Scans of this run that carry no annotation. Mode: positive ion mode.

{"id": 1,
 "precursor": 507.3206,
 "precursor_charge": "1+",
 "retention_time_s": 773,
 "ions": [[73.0635,0.24],[135.0803,0.14],[173.1018,0.04],[209.1175,1.00],[237.1137,0.12],[251.1338,0.05],[251.1658,0.22]]}

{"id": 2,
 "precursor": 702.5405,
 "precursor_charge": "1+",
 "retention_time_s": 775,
 "ions": [[89.0053,0.11],[90.9998,0.06],[104.9987,0.06],[106.9957,0.13],[109.0378,0.07],[133.0869,0.03],[143.0151,0.27],[144.0179,0.15],[145.0093,0.09],[309.2770,0.04],[413.3088,0.24],[414.3095,0.40],[415.3113,0.24],[433.3221,0.14],[453.2154,0.07],[503.3041,0.10],[535.2947,0.03],[684.6011,0.14],[685.5178,0.05],[685.6024,1.00],[686.6111,0.06],[702.5394,0.26]]}

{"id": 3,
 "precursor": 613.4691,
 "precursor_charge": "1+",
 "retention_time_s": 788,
 "ions": [[121.0498,0.55],[133.0879,0.51],[163.0745,0.34],[259.1437,0.22],[291.0959,0.70],[299.0728,0.20],[327.1963,0.14],[415.2539,1.00],[464.4000,0.17],[546.2655,0.29],[577.5118,0.17]]}

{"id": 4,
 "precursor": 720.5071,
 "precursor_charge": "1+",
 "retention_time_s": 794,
 "ions": [[77.0764,0.60],[414.8314,0.54],[471.2342,1.00],[525.2999,0.31],[720.5112,0.23]]}

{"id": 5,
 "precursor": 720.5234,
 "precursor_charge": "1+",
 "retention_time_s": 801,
 "ions": [[471.2332,0.34],[638.3088,0.32],[685.6206,1.00],[720.5308,0.99]]}

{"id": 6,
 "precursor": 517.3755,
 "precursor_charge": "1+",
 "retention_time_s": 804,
 "ions": [[80.9473,0.12],[87.0426,0.12],[299.3507,0.21],[517.3709,1.00]]}

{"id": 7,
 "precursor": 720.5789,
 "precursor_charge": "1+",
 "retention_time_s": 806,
 "ions": [[83.0842,0.48],[161.0558,0.48],[347.2920,1.00],[388.3864,0.50],[397.2755,0.89],[483.2774,0.31],[493.2606,0.35],[562.2601,0.31]]}

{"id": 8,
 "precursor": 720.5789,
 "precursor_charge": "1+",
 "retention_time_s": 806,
 "ions": [[471.2369,0.97],[493.2647,1.00],[535.3146,0.42],[605.2875,0.44]]}

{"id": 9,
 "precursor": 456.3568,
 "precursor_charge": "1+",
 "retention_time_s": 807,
 "ions": [[119.0484,0.69],[202.1047,1.00],[223.1192,0.21],[279.1522,0.15],[371.1607,0.47],[387.2425,0.07]]}

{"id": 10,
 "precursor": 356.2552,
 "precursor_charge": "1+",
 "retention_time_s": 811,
 "ions": [[209.0770,0.47],[269.1382,1.00]]}

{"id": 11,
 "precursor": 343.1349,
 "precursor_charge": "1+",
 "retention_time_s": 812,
 "ions": [[118.9708,0.08],[133.0844,0.28],[176.0657,0.58],[225.0731,0.78],[301.2929,1.00],[327.1974,0.56],[343.1327,0.47]]}

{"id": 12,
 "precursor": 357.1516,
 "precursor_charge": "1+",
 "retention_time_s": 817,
 "ions": [[64.9783,1.00],[93.0685,0.22],[172.0367,0.69],[181.0789,0.17],[355.2054,0.25]]}

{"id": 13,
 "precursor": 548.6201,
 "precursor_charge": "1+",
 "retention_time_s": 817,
 "ions": [[103.0396,0.30],[104.9910,0.19],[107.0483,1.00],[149.0577,0.11],[202.9870,0.27],[206.9082,0.10],[277.9989,0.25],[282.9514,0.23]]}

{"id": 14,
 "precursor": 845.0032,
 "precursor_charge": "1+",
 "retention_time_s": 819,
 "ions": [[186.9937,0.11],[268.9991,0.56],[313.0085,0.08],[326.3742,0.06],[356.9222,0.07],[360.3704,0.09],[388.3918,0.05],[392.9883,0.06],[408.9630,0.07],[433.0017,0.06],[434.0118,0.06],[434.9766,0.09],[494.2440,0.05],[515.0100,0.16],[516.9765,0.12],[517.0152,0.08],[538.1730,0.06],[556.9901,0.13],[598.9162,0.04],[598.9815,0.34],[646.2036,0.06],[656.9380,0.06],[679.8638,0.08],[680.9861,1.00],[681.9693,0.07],[721.0435,0.04],[762.9941,0.10],[767.9878,0.07],[785.4465,0.03],[805.3171,0.13],[844.9907,0.32]]}

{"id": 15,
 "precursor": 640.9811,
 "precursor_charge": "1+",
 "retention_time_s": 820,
 "ions": [[64.9771,0.28],[104.9926,0.48],[133.9836,0.14],[148.9524,0.16],[186.9947,0.16],[188.9691,0.06],[228.9828,1.00],[229.9862,0.06],[230.9560,0.26],[230.9860,0.06],[268.9975,0.34],[269.0321,0.21],[270.0398,0.07],[271.9706,0.17],[314.0442,0.03],[394.9658,0.23],[433.0453,0.08],[439.1424,0.04],[518.9660,0.12],[519.0372,0.06],[582.9310,0.05]]}

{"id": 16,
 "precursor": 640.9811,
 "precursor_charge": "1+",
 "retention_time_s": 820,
 "ions": [[186.9966,0.61],[188.9660,0.51],[228.9840,0.67],[229.9825,0.21],[268.9961,0.44],[269.0363,0.42],[269.9955,0.21],[319.9695,0.08],[392.9853,0.58],[394.9623,1.00],[395.0027,0.18],[396.0962,0.23],[433.0429,0.69],[474.9961,0.34],[475.2571,0.10],[476.9606,0.40],[476.9954,0.23],[477.9706,0.45],[515.0478,0.17],[517.9852,0.16],[557.0135,0.06],[557.0489,0.32],[558.9725,0.64],[559.0031,0.32],[559.9655,0.30],[599.9894,0.14]]}

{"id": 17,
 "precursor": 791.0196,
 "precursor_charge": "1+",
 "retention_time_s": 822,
 "ions": [[104.9929,0.22],[268.9980,1.00],[269.9975,0.23],[299.0108,0.24],[351.0011,0.20],[392.9892,0.29],[404.3850,0.06],[408.9590,0.13],[433.0081,0.26],[450.9533,0.10],[463.0094,0.30],[474.9887,0.13],[492.9656,0.19],[515.0114,0.50],[545.0172,0.07],[558.9692,0.16],[568.0134,0.10],[574.9751,0.35],[656.9470,0.25],[680.9789,0.10],[709.4719,0.06],[738.9680,0.16],[760.9241,0.11]]}

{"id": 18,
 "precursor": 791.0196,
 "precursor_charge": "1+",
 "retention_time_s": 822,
 "ions": [[133.0844,0.20],[186.9974,0.12],[187.9991,0.16],[242.2839,0.20],[268.9992,1.00],[299.0154,0.10],[300.0146,0.04],[351.0036,0.16],[433.0042,0.32],[463.0155,0.05],[475.0045,0.08],[490.9428,0.04],[492.9611,0.12],[515.0071,0.56],[516.0099,0.15],[533.9785,0.06],[545.0157,0.13],[559.0652,0.11],[574.9628,0.24],[575.9374,0.05],[596.9993,0.05],[598.9769,0.10],[654.9741,0.09],[738.9648,0.07],[740.0637,0.13],[750.9001,0.08]]}

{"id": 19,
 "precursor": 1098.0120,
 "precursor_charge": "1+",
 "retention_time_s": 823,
 "ions": [[186.9942,0.30],[228.9798,0.16],[268.9942,0.36],[351.0007,0.23],[352.0010,0.18],[370.3609,0.12],[433.0065,0.77],[515.0043,1.00],[530.9933,0.16],[597.0148,0.10],[630.2227,0.05],[761.0146,0.14],[770.2594,0.12],[802.9954,0.22],[831.9518,0.34],[843.0173,0.26],[860.9468,0.13],[900.9799,0.11],[1004.9413,0.07],[1049.0182,0.07]]}

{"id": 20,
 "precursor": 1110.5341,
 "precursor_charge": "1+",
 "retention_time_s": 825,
 "ions": [[186.9895,0.20],[228.9847,0.16],[268.9957,0.63],[270.0010,0.11],[350.9989,0.10],[392.9842,0.44],[433.0045,0.80],[434.0009,0.17],[474.9910,0.16],[515.0056,1.00],[516.0107,0.49],[516.9081,0.08],[556.9880,0.29],[596.9993,0.28],[597.0383,0.09],[599.9844,0.08],[638.9953,0.58],[640.0012,0.19],[640.9722,0.12],[679.0097,0.49],[681.0112,0.09],[721.0021,0.71],[761.0148,0.26],[803.0032,0.46],[804.0062,0.28],[805.0009,0.11],[843.0190,0.56],[844.0164,0.33],[885.0168,0.20],[886.0046,0.13],[925.0215,0.07],[967.0142,0.29],[967.9927,0.09],[1049.0205,0.14],[1050.0100,0.13],[1050.9788,0.09]]}

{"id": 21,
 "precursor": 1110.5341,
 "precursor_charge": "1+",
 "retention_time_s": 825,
 "ions": [[104.9882,0.06],[228.9823,0.13],[268.9937,0.70],[351.0009,0.09],[433.0023,0.84],[450.9864,0.19],[477.0201,0.22],[515.0026,1.00],[516.0090,0.36],[556.9904,0.12],[597.0112,0.44],[638.9996,0.30],[679.0119,0.67],[680.0164,0.25],[721.0002,0.50],[722.0060,0.19],[722.0350,0.20],[761.0140,0.15],[803.0043,0.26],[843.0233,0.46],[844.0197,0.26],[845.0202,0.05],[885.0031,0.31],[886.0042,0.14],[925.0214,0.44],[927.0208,0.05],[967.0120,0.20],[968.9940,0.05],[1007.0286,0.36],[1008.0305,0.30],[1028.5287,0.20],[1037.0455,0.13],[1049.0084,0.77],[1050.0167,0.13],[1074.1056,0.14],[1089.0219,0.22]]}

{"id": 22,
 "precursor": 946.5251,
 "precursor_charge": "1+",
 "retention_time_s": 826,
 "ions": [[104.9921,0.05],[186.9959,0.10],[228.9829,0.08],[268.9980,1.00],[270.0022,0.05],[270.9985,0.05],[351.0019,0.04],[392.9912,0.28],[393.9928,0.03],[433.0039,0.59],[434.0063,0.04],[435.0074,0.03],[474.9918,0.22],[515.0064,0.49],[516.0068,0.07],[517.0109,0.07],[556.9936,0.24],[557.9960,0.03],[558.9878,0.03],[597.0117,0.10],[638.9990,0.30],[639.9976,0.08],[679.0122,0.14],[700.9413,0.04],[721.0048,0.32],[722.0122,0.04],[722.9955,0.05],[761.0242,0.06],[803.0088,0.06],[804.0157,0.08],[843.0292,0.05],[885.0078,0.07],[886.0113,0.04],[886.9998,0.04]]}

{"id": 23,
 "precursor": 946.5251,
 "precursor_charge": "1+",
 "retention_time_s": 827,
 "ions": [[228.9831,0.12],[268.9976,0.51],[351.0018,0.10],[392.9893,0.24],[433.0027,0.30],[474.9966,0.05],[515.0051,1.00],[515.3290,0.03],[516.0160,0.18],[532.9720,0.02],[556.9933,0.32],[557.0379,0.04],[558.0049,0.05],[558.9945,0.04],[597.0115,0.11],[598.0128,0.11],[599.0107,0.10],[639.0012,0.49],[640.0054,0.03],[679.0159,0.42],[680.0009,0.05],[720.9988,0.43],[721.9467,0.03],[723.0081,0.02],[761.0211,0.23],[762.0219,0.07],[763.0292,0.03],[803.0048,0.19],[804.0035,0.13],[843.0173,0.13],[844.0245,0.24],[844.9892,0.02],[885.0038,0.22],[886.0218,0.08],[925.0175,0.17],[926.0083,0.07]]}

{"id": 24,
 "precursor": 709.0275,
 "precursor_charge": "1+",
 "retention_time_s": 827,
 "ions": [[64.9788,0.03],[104.9933,0.17],[105.9959,0.04],[135.0009,0.08],[186.9979,0.43],[228.9780,0.11],[230.9919,0.03],[244.9538,0.09],[268.9990,1.00],[270.0064,0.04],[299.0102,0.34],[368.9540,0.05],[381.0159,0.03],[381.1185,0.04],[408.9568,0.19],[410.9547,0.17],[433.0058,0.31],[463.0095,0.10],[474.9930,0.04],[492.9554,0.06],[494.9713,0.09],[551.2957,0.06],[574.9457,0.04]]}

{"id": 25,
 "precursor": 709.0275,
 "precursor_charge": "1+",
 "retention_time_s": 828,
 "ions": [[104.9898,0.09],[186.9949,0.69],[228.9834,0.18],[268.9987,1.00],[299.0082,0.48],[300.0140,0.30],[351.0046,0.12],[352.9469,0.08],[369.0539,0.07],[408.9487,0.10],[410.9543,0.05],[433.0042,0.43],[474.9903,0.13],[492.0374,0.12],[492.9738,0.16],[515.0095,0.21],[516.0110,0.20],[517.9742,0.14],[545.0193,0.36],[559.9594,0.08],[572.9795,0.04],[597.0065,0.24],[627.0245,0.16],[654.9633,0.13],[655.9697,0.08],[656.9563,0.05]]}

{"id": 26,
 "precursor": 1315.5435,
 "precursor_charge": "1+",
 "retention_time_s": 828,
 "ions": [[268.9938,0.37],[515.0101,0.94],[516.0076,0.30],[597.0073,0.57],[614.9717,0.09],[638.9955,0.25],[679.0108,0.48],[680.0178,0.18],[721.0110,0.33],[761.0192,0.53],[762.0090,0.19],[803.0075,0.28],[843.0159,1.00],[844.0109,0.47],[863.1729,0.14],[884.9969,0.26],[925.0034,0.37],[967.0137,0.18],[967.1025,0.12],[1007.0328,0.18],[1049.0076,0.37],[1050.9933,0.05],[1089.0405,0.37],[1112.9905,0.09],[1131.0126,0.35],[1132.0280,0.20],[1151.0170,0.52],[1152.0272,0.30]]}

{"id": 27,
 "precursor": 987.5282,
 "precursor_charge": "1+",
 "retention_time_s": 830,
 "ions": [[104.9944,0.04],[186.9955,0.13],[228.9852,0.12],[268.9995,1.00],[270.0026,0.05],[351.0020,0.05],[392.9905,0.31],[393.9904,0.08],[433.0066,0.55],[434.0135,0.10],[474.9960,0.31],[515.0100,0.92],[516.0131,0.22],[517.0172,0.04],[556.9980,0.69],[558.0048,0.12],[597.0127,0.16],[638.9991,0.32],[640.0081,0.06],[641.9702,0.03],[679.0136,0.20],[680.0099,0.05],[721.0048,0.53],[722.0127,0.13],[723.9809,0.04],[761.0161,0.09],[803.0087,0.11],[804.0048,0.05],[843.0164,0.08],[843.0553,0.08],[844.0305,0.06],[885.0109,0.10],[885.9977,0.04],[951.8054,0.03],[967.0102,0.16],[968.0079,0.04]]}

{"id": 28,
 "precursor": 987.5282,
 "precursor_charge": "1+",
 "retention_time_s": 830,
 "ions": [[269.0010,0.20],[284.9706,0.05],[351.0098,0.08],[392.9905,0.08],[433.0093,0.44],[434.0109,0.10],[474.9959,0.15],[515.0102,1.00],[516.0121,0.13],[556.9972,0.79],[597.0098,0.23],[598.0098,0.06],[639.0054,0.27],[640.0180,0.06],[679.0129,0.42],[680.0363,0.04],[681.0144,0.04],[721.0035,0.59],[722.0169,0.07],[761.0208,0.33],[762.0219,0.10],[762.9723,0.04],[803.0026,0.19],[804.0111,0.11],[804.9985,0.07],[843.0196,0.37],[844.0306,0.10],[844.9976,0.06],[874.9427,0.06],[885.0077,0.12],[886.0154,0.14],[900.9722,0.05],[925.0413,0.05],[926.0311,0.04],[967.0149,0.17],[968.0120,0.08]]}

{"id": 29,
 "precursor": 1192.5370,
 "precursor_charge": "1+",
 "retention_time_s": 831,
 "ions": [[228.9731,0.07],[268.9947,0.24],[350.9968,0.12],[433.0014,0.61],[434.0040,0.09],[515.0032,1.00],[517.0118,0.19],[556.9924,0.29],[557.9932,0.29],[597.0095,0.24],[638.9890,0.29],[640.9752,0.11],[679.0096,0.55],[680.0115,0.12],[720.9946,0.22],[721.9928,0.09],[761.0104,0.14],[762.9857,0.09],[803.0010,0.43],[812.9407,0.09],[843.0142,0.35],[866.0616,0.08],[885.0011,0.23],[886.0182,0.10],[887.0010,0.10],[900.9694,0.07],[907.4577,0.17],[925.0251,0.12],[926.0385,0.07],[967.0150,0.19],[1007.0148,0.09],[1049.0074,0.27],[1050.0016,0.08],[1050.9866,0.08],[1157.5957,0.24],[1171.0403,0.25]]}

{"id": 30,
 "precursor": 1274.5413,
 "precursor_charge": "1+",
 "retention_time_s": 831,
 "ions": [[104.9892,0.22],[229.9799,0.33],[268.9926,0.19],[352.9673,0.09],[433.0037,0.48],[515.0037,0.57],[597.0098,0.43],[597.9977,0.19],[679.0099,0.39],[680.0077,0.38],[720.9990,0.54],[722.0084,0.20],[761.0146,0.54],[762.0172,0.15],[778.9673,0.18],[803.0071,0.18],[804.0338,0.15],[843.0155,0.33],[885.0036,0.28],[924.9786,0.15],[925.0183,0.57],[967.0135,0.38],[968.0101,0.13],[968.9620,0.17],[1007.0191,1.00],[1008.3564,0.05],[1027.9896,0.09],[1028.4199,0.34],[1049.0052,0.41],[1050.0220,0.10],[1052.9760,0.07],[1089.0471,0.12],[1123.6047,0.09],[1131.0162,0.19],[1132.9567,0.04]]}

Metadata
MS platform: 6560 Q-TOF LC/MS
Study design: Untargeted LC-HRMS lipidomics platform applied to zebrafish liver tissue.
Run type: pooled QC
Study: Lipidomics of zebrafish liver tissues
Tags: lipidomics
